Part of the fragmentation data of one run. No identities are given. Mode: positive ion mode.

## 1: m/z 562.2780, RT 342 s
    mass:111.041, i:6.1
    mass:129.055, i:5.8
    mass:186.045, i:6.1
    mass:204.053, i:6.1
    mass:204.984, i:5.8
    mass:217.127, i:5.3
    mass:259.132, i:4.8
    mass:262.242, i:4.9
    mass:263.117, i:4.9
    mass:265.008, i:19.9
    mass:266.953, i:4.9
    mass:276.802, i:5.4
    mass:283.018, i:100.0
    mass:284.019, i:19.7
    mass:302.246, i:10.7
    mass:307.153, i:5.6
    mass:311.146, i:5.0
    mass:313.841, i:4.9
    mass:317.100, i:6.1
    mass:318.825, i:5.7
    mass:320.259, i:4.9
    mass:341.255, i:5.6
    mass:356.151, i:5.8
    mass:359.253, i:5.3
    mass:377.957, i:5.2
    mass:383.363, i:5.8
    mass:387.121, i:5.3
    mass:411.136, i:6.1
    mass:430.109, i:4.9
    mass:434.255, i:6.1
    mass:439.421, i:6.6
    mass:448.096, i:5.0
    mass:475.815, i:5.7
    mass:502.493, i:4.9
    mass:523.983, i:5.7
    mass:544.259, i:6.6

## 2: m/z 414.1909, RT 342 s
    mass:109.066, i:41.7
    mass:119.090, i:63.9
    mass:122.101, i:42.6
    mass:125.097, i:36.1
    mass:133.086, i:47.2
    mass:135.082, i:38.9
    mass:142.938, i:44.4
    mass:158.907, i:34.3
    mass:184.106, i:38.0
    mass:188.155, i:47.2
    mass:194.093, i:59.3
    mass:201.166, i:40.7
    mass:211.133, i:43.5
    mass:237.118, i:50.0
    mass:252.052, i:36.1
    mass:264.268, i:100.0
    mass:274.099, i:49.1
    mass:275.121, i:37.0
    mass:276.961, i:40.7
    mass:282.052, i:40.7
    mass:282.274, i:61.1
    mass:293.048, i:38.0
    mass:316.988, i:49.1
    mass:322.890, i:47.2
    mass:323.219, i:35.2
    mass:332.129, i:36.1
    mass:333.160, i:41.7
    mass:335.106, i:37.0
    mass:341.855, i:50.9
    mass:342.831, i:39.8
    mass:352.147, i:35.2
    mass:360.140, i:37.0
    mass:388.968, i:38.9
    mass:392.189, i:37.0
    mass:406.195, i:40.7
    mass:411.072, i:42.6

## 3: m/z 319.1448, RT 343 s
    mass:101.056, i:24.0
    mass:112.054, i:24.0
    mass:113.068, i:18.0
    mass:123.042, i:14.8
    mass:123.115, i:19.7
    mass:142.014, i:24.0
    mass:143.035, i:31.7
    mass:149.022, i:20.2
    mass:149.092, i:22.9
    mass:155.098, i:19.7
    mass:172.107, i:26.8
    mass:193.090, i:22.9
    mass:198.962, i:21.3
    mass:209.149, i:100.0
    mass:210.151, i:24.0
    mass:210.905, i:16.9
    mass:234.968, i:17.5
    mass:241.002, i:18.0
    mass:244.105, i:29.0
    mass:247.973, i:24.0
    mass:248.908, i:14.8
    mass:249.103, i:23.5
    mass:258.994, i:24.6
    mass:261.158, i:22.4
    mass:262.188, i:21.3
    mass:262.252, i:32.3
    mass:277.179, i:10.9
    mass:278.134, i:22.9
    mass:280.973, i:23.5
    mass:292.016, i:21.3
    mass:305.254, i:17.5
    mass:317.150, i:22.4
    mass:317.194, i:36.1
    mass:317.270, i:23.5

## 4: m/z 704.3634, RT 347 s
    mass:96.878, i:8.6
    mass:98.982, i:8.1
    mass:175.078, i:13.1
    mass:176.154, i:10.1
    mass:177.128, i:10.5
    mass:183.116, i:7.7
    mass:203.170, i:9.9
    mass:225.127, i:7.7
    mass:225.151, i:10.7
    mass:236.885, i:8.8
    mass:240.952, i:8.6
    mass:255.279, i:7.7
    mass:261.036, i:10.5
    mass:264.268, i:100.0
    mass:265.266, i:7.7
    mass:282.283, i:24.2
    mass:283.280, i:8.1
    mass:286.226, i:7.9
    mass:293.061, i:11.3
    mass:304.233, i:8.1
    mass:327.160, i:9.9
    mass:359.186, i:7.9
    mass:377.273, i:11.1
    mass:389.223, i:8.1
    mass:393.298, i:11.1
    mass:394.226, i:9.4
    mass:425.276, i:8.8
    mass:430.257, i:12.0
    mass:437.193, i:14.3
    mass:438.190, i:10.9
    mass:506.862, i:8.6
    mass:608.771, i:9.4
    mass:618.830, i:8.3
    mass:649.838, i:8.1
    mass:700.362, i:10.1
    mass:701.356, i:9.6

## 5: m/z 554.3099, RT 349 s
    mass:98.980, i:13.5
    mass:105.071, i:14.8
    mass:107.082, i:12.6
    mass:113.096, i:16.6
    mass:121.107, i:12.0
    mass:123.115, i:12.6
    mass:133.107, i:13.2
    mass:155.124, i:11.7
    mass:161.134, i:13.5
    mass:177.162, i:12.3
    mass:182.186, i:14.8
    mass:211.131, i:12.3
    mass:233.081, i:13.8
    mass:245.164, i:14.1
    mass:247.250, i:12.9
    mass:259.251, i:15.7
    mass:261.031, i:14.5
    mass:262.062, i:12.0
    mass:276.268, i:100.0
    mass:280.267, i:15.4
    mass:294.280, i:13.5
    mass:295.117, i:13.5
    mass:303.228, i:12.9
    mass:316.924, i:17.8
    mass:335.158, i:15.7
    mass:354.831, i:13.2
    mass:357.159, i:12.3
    mass:358.164, i:14.5
    mass:376.841, i:14.8
    mass:378.020, i:15.4
    mass:412.898, i:13.2
    mass:422.846, i:15.4
    mass:442.959, i:12.3
    mass:459.831, i:12.3
    mass:465.830, i:17.2
    mass:472.288, i:12.0

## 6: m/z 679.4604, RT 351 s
    mass:149.131, i:12.2
    mass:159.065, i:14.0
    mass:159.110, i:12.5
    mass:162.896, i:15.7
    mass:163.066, i:28.8
    mass:165.121, i:13.7
    mass:167.081, i:12.8
    mass:173.130, i:28.2
    mass:183.130, i:13.1
    mass:205.121, i:13.1
    mass:209.143, i:12.8
    mass:220.212, i:16.3
    mass:233.224, i:15.1
    mass:243.209, i:19.2
    mass:259.200, i:16.0
    mass:261.225, i:59.0
    mass:277.219, i:18.9
    mass:279.235, i:22.7
    mass:282.132, i:12.5
    mass:298.188, i:15.1
    mass:311.181, i:13.1
    mass:315.013, i:13.4
    mass:335.251, i:33.1
    mass:353.271, i:18.9
    mass:405.181, i:12.5
    mass:407.022, i:13.4
    mass:413.279, i:15.4
    mass:421.219, i:14.0
    mass:443.261, i:13.1
    mass:455.050, i:15.4
    mass:475.069, i:13.1
    mass:498.313, i:13.1
    mass:515.046, i:15.4
    mass:581.911, i:15.4
    mass:593.545, i:14.0
    mass:679.460, i:100.0

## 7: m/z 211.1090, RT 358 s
    mass:98.984, i:51.1
    mass:107.087, i:50.0
    mass:111.044, i:100.0
    mass:115.052, i:53.3
    mass:116.929, i:14.1
    mass:116.970, i:31.5
    mass:120.956, i:34.8
    mass:125.056, i:54.3
    mass:127.959, i:47.8
    mass:128.069, i:32.6
    mass:129.071, i:55.4
    mass:130.034, i:50.0
    mass:130.079, i:37.0
    mass:134.946, i:14.1
    mass:143.997, i:43.5
    mass:145.962, i:48.9
    mass:151.053, i:42.4
    mass:152.061, i:35.9
    mass:153.066, i:37.0
    mass:155.898, i:37.0
    mass:158.972, i:15.2
    mass:170.934, i:47.8
    mass:172.110, i:58.7
    mass:183.093, i:50.0
    mass:194.904, i:41.3
    mass:195.098, i:32.6

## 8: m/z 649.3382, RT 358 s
    mass:135.057, i:43.2
    mass:166.046, i:42.1
    mass:178.979, i:32.6
    mass:193.124, i:60.0
    mass:193.185, i:45.3
    mass:195.190, i:37.9
    mass:237.217, i:37.9
    mass:238.214, i:51.6
    mass:251.118, i:36.8
    mass:270.239, i:36.8
    mass:295.808, i:66.3
    mass:296.150, i:46.3
    mass:299.024, i:45.3
    mass:307.220, i:37.9
    mass:309.240, i:32.6
    mass:316.074, i:45.3
    mass:347.187, i:37.9
    mass:368.051, i:95.8
    mass:377.881, i:37.9
    mass:390.202, i:45.3
    mass:437.143, i:40.0
    mass:437.191, i:42.1
    mass:457.181, i:43.2
    mass:458.207, i:36.8
    mass:486.148, i:40.0
    mass:512.048, i:62.1
    mass:524.841, i:35.8
    mass:533.273, i:35.8
    mass:533.320, i:42.1
    mass:543.940, i:76.9
    mass:552.141, i:40.0
    mass:571.816, i:48.4
    mass:576.280, i:40.0
    mass:633.735, i:40.0
    mass:646.450, i:44.2
    mass:649.340, i:100.0

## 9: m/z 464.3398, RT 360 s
    mass:104.107, i:33.3
    mass:109.099, i:35.7
    mass:132.101, i:54.8
    mass:137.100, i:36.5
    mass:147.032, i:34.9
    mass:152.996, i:32.5
    mass:157.103, i:34.1
    mass:167.037, i:33.3
    mass:184.077, i:30.2
    mass:196.114, i:39.7
    mass:201.076, i:49.2
    mass:205.010, i:31.0
    mass:215.123, i:34.9
    mass:217.040, i:30.2
    mass:221.087, i:45.2
    mass:229.156, i:37.3
    mass:235.100, i:38.1
    mass:245.089, i:30.2
    mass:253.114, i:36.5
    mass:271.067, i:34.9
    mass:274.921, i:32.5
    mass:278.168, i:38.9
    mass:283.185, i:39.7
    mass:285.243, i:54.8
    mass:290.132, i:35.7
    mass:291.184, i:36.5
    mass:308.092, i:38.1
    mass:318.154, i:34.9
    mass:319.160, i:40.5
    mass:319.228, i:31.7
    mass:359.409, i:31.7
    mass:361.245, i:31.0
    mass:383.921, i:34.1
    mass:407.247, i:42.8
    mass:462.265, i:31.7
    mass:462.342, i:100.0

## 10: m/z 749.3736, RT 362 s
    mass:135.003, i:9.0
    mass:168.044, i:15.1
    mass:257.117, i:9.3
    mass:277.057, i:9.6
    mass:293.048, i:8.5
    mass:293.903, i:10.1
    mass:320.195, i:11.5
    mass:359.197, i:11.8
    mass:382.206, i:8.8
    mass:388.281, i:12.3
    mass:391.236, i:10.4
    mass:391.279, i:8.5
    mass:392.142, i:14.8
    mass:393.890, i:12.9
    mass:426.258, i:11.0
    mass:437.192, i:28.2
    mass:437.230, i:10.1
    mass:438.245, i:9.9
    mass:440.987, i:9.0
    mass:453.168, i:10.7
    mass:477.253, i:8.8
    mass:481.196, i:12.1
    mass:515.281, i:10.4
    mass:523.555, i:10.4
    mass:549.332, i:10.1
    mass:581.320, i:12.9
    mass:586.423, i:9.9
    mass:588.324, i:12.3
    mass:600.465, i:10.1
    mass:612.429, i:10.4
    mass:636.005, i:11.2
    mass:665.662, i:13.1
    mass:668.263, i:14.5
    mass:701.208, i:12.3
    mass:715.317, i:11.0
    mass:749.370, i:100.0

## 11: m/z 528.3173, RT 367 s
    mass:105.075, i:25.6
    mass:119.082, i:24.4
    mass:125.059, i:25.0
    mass:133.100, i:26.7
    mass:135.124, i:23.9
    mass:145.097, i:43.8
    mass:147.036, i:26.7
    mass:149.100, i:25.0
    mass:159.002, i:23.9
    mass:161.131, i:50.0
    mass:169.024, i:25.0
    mass:169.099, i:26.1
    mass:171.114, i:25.6
    mass:175.112, i:27.3
    mass:182.105, i:23.9
    mass:183.117, i:36.4
    mass:194.088, i:25.6
    mass:198.993, i:26.7
    mass:199.035, i:23.9
    mass:215.141, i:30.1
    mass:229.207, i:25.0
    mass:233.087, i:25.6
    mass:256.891, i:26.7
    mass:258.204, i:25.6
    mass:266.112, i:26.7
    mass:275.123, i:100.0
    mass:276.125, i:31.2
    mass:285.240, i:52.8
    mass:293.056, i:29.0
    mass:303.248, i:27.3
    mass:386.237, i:29.5
    mass:414.266, i:25.0
    mass:419.199, i:27.8
    mass:450.016, i:26.7
    mass:525.237, i:25.0
    mass:525.283, i:25.0

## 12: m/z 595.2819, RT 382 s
    mass:95.086, i:34.7
    mass:159.115, i:30.6
    mass:163.152, i:28.5
    mass:195.092, i:32.6
    mass:203.053, i:31.9
    mass:219.144, i:27.8
    mass:235.096, i:27.8
    mass:235.124, i:27.8
    mass:253.276, i:29.2
    mass:265.013, i:100.0
    mass:272.195, i:30.6
    mass:283.020, i:54.9
    mass:296.869, i:27.1
    mass:301.000, i:28.5
    mass:303.154, i:31.2
    mass:307.156, i:40.3
    mass:313.217, i:34.7
    mass:313.271, i:27.1
    mass:314.299, i:26.4
    mass:327.210, i:33.3
    mass:332.173, i:29.2
    mass:337.270, i:31.2
    mass:338.291, i:35.4
    mass:343.181, i:33.3
    mass:347.207, i:29.9
    mass:365.158, i:28.5
    mass:383.667, i:26.4
    mass:386.784, i:30.6
    mass:395.179, i:39.6
    mass:415.213, i:33.3
    mass:416.225, i:57.6
    mass:427.211, i:29.2
    mass:435.662, i:30.6
    mass:487.829, i:29.9
    mass:553.796, i:31.2
    mass:576.397, i:27.8

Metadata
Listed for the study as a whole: Acropora, Porites
Acquired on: maXis
Preparation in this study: Tissue discs extracted in 70% methanol/30% water; Bruker maXis qTOF, water-acetonitrile gradient with 0.1% formic acid, 0.5 ml/min, positive mode data-dependent MS/MS.
Material: coral or algae tissue disc
Method: maXis qTOF positive mode
Extract: 70% methanol
Transect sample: B
Setting: Starbuck island
Data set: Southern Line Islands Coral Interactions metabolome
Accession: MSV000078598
